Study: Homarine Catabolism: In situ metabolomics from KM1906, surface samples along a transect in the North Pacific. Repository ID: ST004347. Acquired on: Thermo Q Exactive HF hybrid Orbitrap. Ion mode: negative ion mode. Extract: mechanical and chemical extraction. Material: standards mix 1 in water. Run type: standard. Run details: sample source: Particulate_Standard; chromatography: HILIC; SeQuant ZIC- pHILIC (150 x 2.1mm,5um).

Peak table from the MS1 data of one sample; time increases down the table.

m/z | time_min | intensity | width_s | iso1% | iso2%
135.055 | 18.46 | 5.4e4 | 8 | - | -
178.915 | 18.48 | 2.4e5 | 14 | - | -
94.992 | 18.48 | 8.1e4 | 31 | - | -
211.062 | 18.48 | 6.5e4 | 14 | - | -
358.838 | 18.48 | 6.3e4 | 8 | - | -
158.925 | 18.49 | 1.3e5 | 15 | - | -
258.921 | 18.49 | 8.9e4 | 14 | - | -
198.905 | 18.49 | 7.9e4 | 7 | - | -
193.973 | 18.49 | 6.0e4 | 11 | - | -
133.040 | 18.51 | 1.1e5 | 39 | - | -
124.051 | 18.52 | 1.7e5 | 24 | - | -
325.185 | 18.52 | 5.6e4 | 12 | - | -
230.967 | 18.52 | 5.3e4 | 5 | - | -
123.889 | 18.52 | 4.3e4 | 11 | - | -
184.062 | 18.54 | 7.7e4 | 21 | - | -
80.011 | 18.54 | 6.1e4 | 23 | - | -
127.050 | 18.54 | 6.0e4 | 5 | - | -
212.132 | 18.55 | 1.1e5 | 148 | - | -
173.977 | 18.55 | 7.6e4 | 36 | - | -
63.961 | 18.55 | 5.1e4 | 21 | - | -
61.037 | 18.55 | 4.7e4 | 6 | - | -
61.001 | 18.57 | 2.3e5 | 19 | - | -
227.008 | 18.57 | 1.0e5 | 20 | - | -
102.988 | 18.57 | 8.3e4 | 44 | - | -
65.013 | 18.58 | 2.9e5 | 14 | - | -
108.019 | 18.58 | 2.2e5 | 4 | - | -
175.062 | 18.58 | 2.1e5 | 10 | - | -
110.035 | 18.58 | 1.6e5 | 27 | - | -
189.078 | 18.58 | 1.6e5 | 40 | - | -
137.035 | 18.58 | 1.2e5 | 24 | - | -
113.035 | 18.58 | 1.0e5 | 10 | - | -
152.046 | 18.58 | 9.8e4 | 15 | - | -
67.029 | 18.58 | 9.1e4 | 37 | - | -
84.019 | 18.58 | 7.3e4 | 24 | - | -
164.082 | 18.58 | 6.3e4 | 26 | - | -
110.043 | 18.58 | 5.7e4 | 15 | - | -
171.067 | 18.60 | 3.1e5 | 25 | - | -
157.051 | 18.60 | 2.9e5 | 23 | - | -
162.066 | 18.60 | 2.1e5 | 4 | - | -
90.009 | 18.60 | 1.9e5 | 19 | - | -
147.067 | 18.60 | 1.8e5 | 38 | - | -
187.062 | 18.60 | 1.5e5 | 19 | - | -
125.035 | 18.60 | 1.5e5 | 14 | - | -
144.056 | 18.60 | 1.4e5 | 26 | - | -
146.072 | 18.60 | 1.4e5 | 14 | - | -
160.051 | 18.60 | 1.3e5 | 37 | - | -
146.035 | 18.60 | 1.2e5 | 11 | - | -
198.078 | 18.60 | 1.1e5 | 16 | - | -
161.046 | 18.60 | 1.1e5 | 39 | - | -
173.046 | 18.60 | 1.1e5 | 24 | - | -
201.078 | 18.60 | 1.0e5 | 22 | - | -
96.056 | 18.60 | 7.6e4 | 9 | - | -
123.019 | 18.60 | 7.3e4 | 6 | - | -
119.060 | 18.60 | 7.2e4 | 14 | - | -
191.057 | 18.60 | 6.7e4 | 22 | - | -
138.030 | 18.60 | 6.5e4 | 17 | - | -
71.013 | 18.60 | 6.4e4 | 26 | - | -
205.073 | 18.60 | 6.4e4 | 7 | - | -
69.008 | 18.60 | 6.4e4 | 27 | - | -
61.027 | 18.60 | 5.5e4 | 27 | - | -
238.949 | 18.61 | 6.9e4 | 14 | - | -
91.021 | 18.63 | 2.5e5 | 94 | - | -
94.029 | 18.63 | 9.0e4 | 34 | - | -
166.061 | 18.63 | 8.2e4 | 39 | - | -
112.039 | 18.64 | 4.4e4 | 5 | - | -
131.082 | 18.66 | 1.4e5 | 33 | - | -
158.016 | 18.66 | 6.0e4 | 18 | - | -
82.960 | 18.66 | 4.5e4 | 5 | - | -
86.024 | 18.67 | 2.3e5 | 13 | - | -
165.077 | 18.67 | 7.6e4 | 12 | - | -
164.939 | 18.67 | 5.3e4 | 12 | - | -
121.040 | 18.69 | 1.6e5 | 23 | - | -
190.918 | 18.69 | 8.4e4 | 8 | - | -
133.051 | 18.70 | 2.1e5 | 25 | - | -
116.024 | 18.70 | 9.8e4 | 38 | - | -
89.013 | 18.70 | 9.1e4 | 9 | - | -
227.006 | 18.72 | 9.7e4 | 15 | - | -
191.093 | 18.73 | 5.7e4 | 18 | - | -
146.024 | 18.73 | 5.4e4 | 13 | - | -
200.986 | 18.73 | 4.4e4 | 5 | - | -
164.046 | 18.75 | 9.6e4 | 25 | - | -
214.933 | 18.75 | 8.5e4 | 6 | - | -
135.035 | 18.75 | 6.5e4 | 27 | - | -
158.925 | 18.75 | 6.0e4 | 9 | - | -
159.067 | 18.76 | 2.1e5 | 21 | - | -
119.024 | 18.76 | 1.4e5 | 12 | - | -
211.063 | 18.76 | 7.8e4 | 13 | - | -
119.060 | 18.76 | 6.7e4 | 7 | - | -
195.947 | 18.76 | 4.4e4 | 12 | - | -
150.066 | 18.78 | 2.0e5 | 33 | - | -
173.083 | 18.78 | 9.2e4 | 34 | - | -
112.998 | 18.78 | 7.5e4 | 53 | - | -
108.056 | 18.78 | 6.1e4 | 20 | - | -
116.949 | 18.78 | 5.4e4 | 19 | - | -
122.035 | 18.79 | 3.2e5 | 11 | - | -
95.024 | 18.79 | 3.0e5 | 4 | - | -
66.009 | 18.79 | 2.6e5 | 4 | - | -
123.055 | 18.79 | 2.5e5 | 24 | - | -
107.024 | 18.79 | 2.3e5 | 21 | - | -
65.997 | 18.79 | 2.3e5 | 6 | - | -
